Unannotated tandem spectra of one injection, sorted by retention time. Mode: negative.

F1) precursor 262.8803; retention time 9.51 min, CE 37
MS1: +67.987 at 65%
62.335;5
80.394;6
90.832;6
126.905;100
132.061;6
167.705;5
194.893;34
218.397;6

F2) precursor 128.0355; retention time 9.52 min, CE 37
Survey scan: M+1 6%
53.248;6
54.604;6
72.428;10
123.291;6
128.036;100

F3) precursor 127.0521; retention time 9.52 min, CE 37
126.905;100
127.049;1

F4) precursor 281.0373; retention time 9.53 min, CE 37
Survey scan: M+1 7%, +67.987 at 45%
112.986;4
126.905;4
127.052;10
145.062;100
188.866;2
213.050;26

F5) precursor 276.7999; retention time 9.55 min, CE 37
126.905;100
276.800;80

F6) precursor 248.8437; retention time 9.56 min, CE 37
98.949;100
112.986;26
126.905;12
248.844;16

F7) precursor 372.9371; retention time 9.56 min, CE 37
51.408;6
126.905;100
276.766;7
361.393;6

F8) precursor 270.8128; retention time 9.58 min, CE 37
56.205;3
61.327;4
65.642;3
66.075;4
87.598;3
109.161;3
113.737;3
126.905;100
138.699;4
145.062;5

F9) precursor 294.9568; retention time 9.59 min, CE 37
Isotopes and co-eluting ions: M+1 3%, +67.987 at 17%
64.572;1
72.305;2
83.784;1
126.905;100
254.925;1

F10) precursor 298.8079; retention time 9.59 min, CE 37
69.248;42
80.301;43
122.597;44
126.906;100
141.559;42
148.617;43
159.245;44
206.713;43
227.595;42
248.524;42

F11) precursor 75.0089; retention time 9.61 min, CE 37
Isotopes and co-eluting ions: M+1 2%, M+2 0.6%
72.993;7
75.009;100

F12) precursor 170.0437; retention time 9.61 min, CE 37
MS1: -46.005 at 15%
102.056;100
135.910;5
139.984;6
156.135;5

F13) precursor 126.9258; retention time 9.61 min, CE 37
126.905;100
127.049;1

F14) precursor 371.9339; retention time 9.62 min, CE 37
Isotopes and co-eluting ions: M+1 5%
126.905;100

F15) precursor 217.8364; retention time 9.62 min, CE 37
53.207;4
53.635;4
55.294;4
85.638;4
110.442;3
126.905;57
162.450;4
163.494;4
217.836;100

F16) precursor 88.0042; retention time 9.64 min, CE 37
52.070;83
52.817;86
53.466;83
86.088;87
88.004;100

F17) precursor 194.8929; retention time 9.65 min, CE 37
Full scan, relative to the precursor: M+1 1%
126.905;100
127.049;1
194.893;4

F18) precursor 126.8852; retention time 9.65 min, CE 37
126.905;100
127.052;1

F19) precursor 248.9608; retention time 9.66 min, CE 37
98.949;100
112.986;24
126.905;9

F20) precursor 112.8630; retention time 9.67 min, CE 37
68.996;100
69.806;5
70.782;5
84.991;21

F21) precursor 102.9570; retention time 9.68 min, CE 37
59.014;100
60.310;4
63.688;4
72.113;10

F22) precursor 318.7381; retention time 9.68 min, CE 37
89.042;5
126.906;48
151.186;5
318.738;100

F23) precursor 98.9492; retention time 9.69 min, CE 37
71.064;1
82.954;5
98.949;100

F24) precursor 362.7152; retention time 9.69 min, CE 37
126.905;100
182.781;7
315.931;7
362.715;97

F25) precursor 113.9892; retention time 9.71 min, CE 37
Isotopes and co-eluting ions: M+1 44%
61.947;47
67.349;50
72.425;100
72.428;72
76.129;59
77.963;51
83.619;52

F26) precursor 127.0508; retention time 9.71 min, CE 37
126.905;100
127.049;1

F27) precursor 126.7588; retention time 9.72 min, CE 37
126.905;100

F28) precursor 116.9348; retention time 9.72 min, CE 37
57.953;4
73.030;37
116.935;100

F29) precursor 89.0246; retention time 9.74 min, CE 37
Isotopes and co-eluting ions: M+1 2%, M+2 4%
53.871;25
54.610;21
68.576;22
71.301;100
89.024;51

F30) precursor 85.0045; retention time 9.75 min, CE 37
61.925;13
72.854;22
85.005;100

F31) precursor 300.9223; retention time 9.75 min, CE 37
50.031;12
56.468;11
62.204;12
63.002;11
85.560;10
126.905;100
288.434;10

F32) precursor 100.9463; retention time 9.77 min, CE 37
84.951;5
100.946;100

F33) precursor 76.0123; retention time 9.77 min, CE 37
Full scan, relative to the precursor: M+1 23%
63.519;12
64.861;12
76.012;100

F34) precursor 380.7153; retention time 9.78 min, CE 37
126.905;100
380.715;11

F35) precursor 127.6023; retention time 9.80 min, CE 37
62.094;100
124.998;91

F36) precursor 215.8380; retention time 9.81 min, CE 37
58.974;1
126.905;56
215.838;100

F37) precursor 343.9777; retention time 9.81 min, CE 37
57.836;15
88.472;16
98.949;100
122.140;17
122.412;18
139.035;16

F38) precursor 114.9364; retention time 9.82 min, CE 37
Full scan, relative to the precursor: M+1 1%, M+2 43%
72.047;5
74.299;2
102.488;2
112.285;2
114.937;100

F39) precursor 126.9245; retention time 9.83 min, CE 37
126.905;100
127.050;1

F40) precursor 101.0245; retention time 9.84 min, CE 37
84.951;100

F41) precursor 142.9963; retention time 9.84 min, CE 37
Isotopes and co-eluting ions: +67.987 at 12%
62.997;6
75.009;100

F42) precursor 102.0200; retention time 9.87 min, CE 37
62.902;100

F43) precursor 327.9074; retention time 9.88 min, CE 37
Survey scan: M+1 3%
66.793;1
70.065;1
73.450;1
126.905;100

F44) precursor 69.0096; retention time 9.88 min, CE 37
52.599;22
62.677;23
69.010;100

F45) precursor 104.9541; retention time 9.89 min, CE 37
77.082;100
82.544;94

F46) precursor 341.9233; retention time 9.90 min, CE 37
66.887;2
68.477;3
71.174;2
72.431;5
107.764;3
126.905;100
129.435;3

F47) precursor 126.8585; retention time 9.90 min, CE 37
126.905;100

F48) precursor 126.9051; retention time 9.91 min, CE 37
126.905;100
127.048;1

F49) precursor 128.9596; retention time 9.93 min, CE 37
102.545;100
105.641;96
114.325;95

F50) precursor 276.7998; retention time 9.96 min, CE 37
126.905;100
276.800;87

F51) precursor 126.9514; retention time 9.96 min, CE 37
126.905;100

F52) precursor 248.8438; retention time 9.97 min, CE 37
98.949;100
112.986;16
126.905;11
248.844;15

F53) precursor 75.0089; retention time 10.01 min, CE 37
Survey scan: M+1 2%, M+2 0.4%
72.993;7
75.009;100

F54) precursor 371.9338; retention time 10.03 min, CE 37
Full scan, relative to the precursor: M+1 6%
126.905;100

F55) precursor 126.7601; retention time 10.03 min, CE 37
126.905;100
127.050;1

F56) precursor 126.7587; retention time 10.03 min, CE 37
126.905;100
127.050;1

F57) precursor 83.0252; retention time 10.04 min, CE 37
62.388;5
72.444;7
72.447;11
74.957;6
77.506;6
83.025;100

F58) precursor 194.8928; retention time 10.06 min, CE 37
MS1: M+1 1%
126.905;100
194.893;4

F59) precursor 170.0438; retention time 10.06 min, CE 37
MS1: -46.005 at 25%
55.020;4
60.974;4
61.549;4
100.420;4
102.056;100
135.431;4

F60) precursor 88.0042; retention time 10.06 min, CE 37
74.059;100
81.888;92

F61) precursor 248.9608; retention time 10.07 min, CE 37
98.949;100
112.986;12
126.905;9

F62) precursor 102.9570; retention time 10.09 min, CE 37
57.948;4
59.014;100
90.936;4

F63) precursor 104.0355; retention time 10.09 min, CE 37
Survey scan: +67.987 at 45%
72.638;74
74.025;100
79.487;72
81.756;71
91.451;62

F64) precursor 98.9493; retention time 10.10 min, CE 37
82.954;5
98.949;100

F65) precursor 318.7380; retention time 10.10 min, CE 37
126.905;56
157.870;3
210.927;4
318.739;100

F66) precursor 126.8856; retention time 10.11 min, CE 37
126.905;100

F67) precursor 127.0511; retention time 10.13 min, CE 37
126.905;100

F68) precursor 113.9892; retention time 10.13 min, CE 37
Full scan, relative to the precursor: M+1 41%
56.411;75
56.679;87
57.025;79
66.786;79
72.424;100
72.427;89

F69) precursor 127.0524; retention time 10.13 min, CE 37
126.905;100

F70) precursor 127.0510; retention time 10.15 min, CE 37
126.905;100

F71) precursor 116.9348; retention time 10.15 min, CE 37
73.030;31
80.870;4
116.935;100

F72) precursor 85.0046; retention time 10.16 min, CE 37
50.944;8
71.910;16
76.905;7
77.995;8
85.005;100

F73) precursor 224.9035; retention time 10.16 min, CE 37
57.800;1
62.465;1
107.345;1
125.255;1
126.905;100
178.846;1

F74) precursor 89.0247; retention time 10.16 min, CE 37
64.961;37
68.281;46
89.024;100

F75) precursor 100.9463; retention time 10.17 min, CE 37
84.951;4
100.946;100

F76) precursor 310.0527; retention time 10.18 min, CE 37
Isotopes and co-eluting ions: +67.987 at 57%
102.056;43
112.986;18
126.905;29
132.968;17
140.847;16
170.044;74
174.077;100
206.931;18
250.795;16

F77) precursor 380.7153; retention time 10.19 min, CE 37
126.905;100
380.715;13

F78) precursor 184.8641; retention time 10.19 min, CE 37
50.609;2
59.412;2
59.534;2
60.891;2
71.367;5
126.431;2
126.905;100
184.864;39

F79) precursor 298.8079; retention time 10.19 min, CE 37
50.062;54
61.960;56
68.958;57
114.877;59
126.906;100
274.220;55
277.117;67

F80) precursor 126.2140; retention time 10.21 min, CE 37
55.828;39
84.557;45
89.929;45
126.215;100

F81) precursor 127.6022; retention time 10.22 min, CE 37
54.528;89
56.549;87
72.827;100
109.176;90
114.242;91
120.459;83

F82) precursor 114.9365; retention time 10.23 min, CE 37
59.696;2
60.041;2
62.533;2
66.599;2
71.313;2
72.004;7
114.936;100

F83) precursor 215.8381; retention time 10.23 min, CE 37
74.068;1
114.904;1
126.905;53
215.838;100

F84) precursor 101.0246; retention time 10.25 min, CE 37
84.951;100

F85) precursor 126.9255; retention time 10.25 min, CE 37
126.905;100

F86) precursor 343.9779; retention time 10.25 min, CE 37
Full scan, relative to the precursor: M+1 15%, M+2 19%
53.262;9
53.769;8
71.244;9
98.949;100
126.154;9
189.625;9
296.658;9

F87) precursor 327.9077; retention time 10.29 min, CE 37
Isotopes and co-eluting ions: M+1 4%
72.632;1
126.906;100

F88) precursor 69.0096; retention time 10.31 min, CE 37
50.273;23
69.010;100

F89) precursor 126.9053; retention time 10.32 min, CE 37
126.905;100

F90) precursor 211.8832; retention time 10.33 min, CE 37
54.439;3
115.638;4
126.905;100
146.675;4
157.261;3
186.877;4

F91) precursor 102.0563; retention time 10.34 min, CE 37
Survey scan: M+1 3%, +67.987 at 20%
63.892;34
72.427;57
79.388;41
89.268;43
102.056;100

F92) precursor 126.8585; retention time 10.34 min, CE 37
126.905;100

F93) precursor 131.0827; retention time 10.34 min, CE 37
52.776;24
58.406;23
59.852;22
87.046;55
122.576;28
131.083;100

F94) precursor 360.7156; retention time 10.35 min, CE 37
64.089;7
71.087;43
126.905;100
187.889;8
224.178;6
360.716;93

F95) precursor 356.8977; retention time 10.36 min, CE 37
80.065;4
116.640;5
120.232;5
126.906;100
149.550;5
172.021;5
192.628;5
261.697;5
279.441;6
286.491;5

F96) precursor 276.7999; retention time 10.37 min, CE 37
126.905;100
276.800;100

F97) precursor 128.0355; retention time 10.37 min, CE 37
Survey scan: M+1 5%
52.553;8
56.166;7
60.491;7
63.840;7
70.321;8
71.593;33
73.151;9
110.242;10
120.452;8
128.036;100

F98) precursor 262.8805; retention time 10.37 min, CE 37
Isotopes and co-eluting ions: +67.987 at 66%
87.007;5
126.906;100
194.894;44

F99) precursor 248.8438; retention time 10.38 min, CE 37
98.949;100
112.986;8
126.905;11
248.844;13

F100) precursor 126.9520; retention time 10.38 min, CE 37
126.905;100
127.049;1

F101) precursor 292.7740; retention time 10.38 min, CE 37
69.212;3
78.540;4
102.575;4
109.203;4
118.161;4
126.905;100
152.672;4
292.775;36

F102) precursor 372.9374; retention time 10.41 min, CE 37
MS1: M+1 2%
126.905;100
158.922;2
162.101;3
251.995;3

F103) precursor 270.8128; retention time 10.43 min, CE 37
69.867;1
70.980;7
91.322;1
126.905;100
128.474;1
139.318;2
270.811;2

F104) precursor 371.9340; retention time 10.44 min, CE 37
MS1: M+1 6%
126.905;100

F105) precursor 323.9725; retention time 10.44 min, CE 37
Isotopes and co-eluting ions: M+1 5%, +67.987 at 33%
56.651;4
84.806;4
96.929;4
126.905;100
148.785;5

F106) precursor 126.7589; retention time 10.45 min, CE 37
126.905;100
127.049;1

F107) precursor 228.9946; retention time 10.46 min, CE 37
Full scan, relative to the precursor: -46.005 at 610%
61.745;89
63.562;100
68.321;85
99.781;91
180.431;97

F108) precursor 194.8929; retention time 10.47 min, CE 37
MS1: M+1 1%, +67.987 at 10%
126.905;100
194.893;4

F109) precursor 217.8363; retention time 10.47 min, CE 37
51.515;3
58.652;3
65.846;3
77.884;3
89.701;2
104.248;3
113.322;3
126.905;41
149.533;3
217.836;100

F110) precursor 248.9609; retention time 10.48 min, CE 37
98.949;100
112.986;8
126.905;11

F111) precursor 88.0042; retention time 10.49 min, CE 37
72.390;100
85.081;42

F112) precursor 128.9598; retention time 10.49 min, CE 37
51.090;72
58.116;88
74.425;80
75.393;77
79.551;87
84.703;77
85.029;100
97.740;82
107.319;83

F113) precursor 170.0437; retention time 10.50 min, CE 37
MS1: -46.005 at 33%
55.640;5
63.218;5
68.662;5
102.056;100

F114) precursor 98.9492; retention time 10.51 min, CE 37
82.954;5
98.949;100

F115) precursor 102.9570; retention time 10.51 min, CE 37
59.014;100
95.102;4
97.931;5

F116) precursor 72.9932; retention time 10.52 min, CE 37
67.761;54
72.993;100

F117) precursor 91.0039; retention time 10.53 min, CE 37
50.528;21
71.257;100

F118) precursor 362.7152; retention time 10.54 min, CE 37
95.018;5
126.905;81
311.097;5
362.715;100

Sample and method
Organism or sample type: Mus musculus
Mass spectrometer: Thermo Q Exactive Plus Orbitrap
Genotype: wild type
Material: primary hepatocytes
Time: 60 min after glutamine
Treatment: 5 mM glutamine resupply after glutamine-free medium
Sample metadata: chromatography: Other; HILICpak VT50 2D column (150 mm x 2.0 mm, 5 µm particle size, Shodex, Japan)
Data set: GLS2KO vs WT mouse hepatocytes
Accession: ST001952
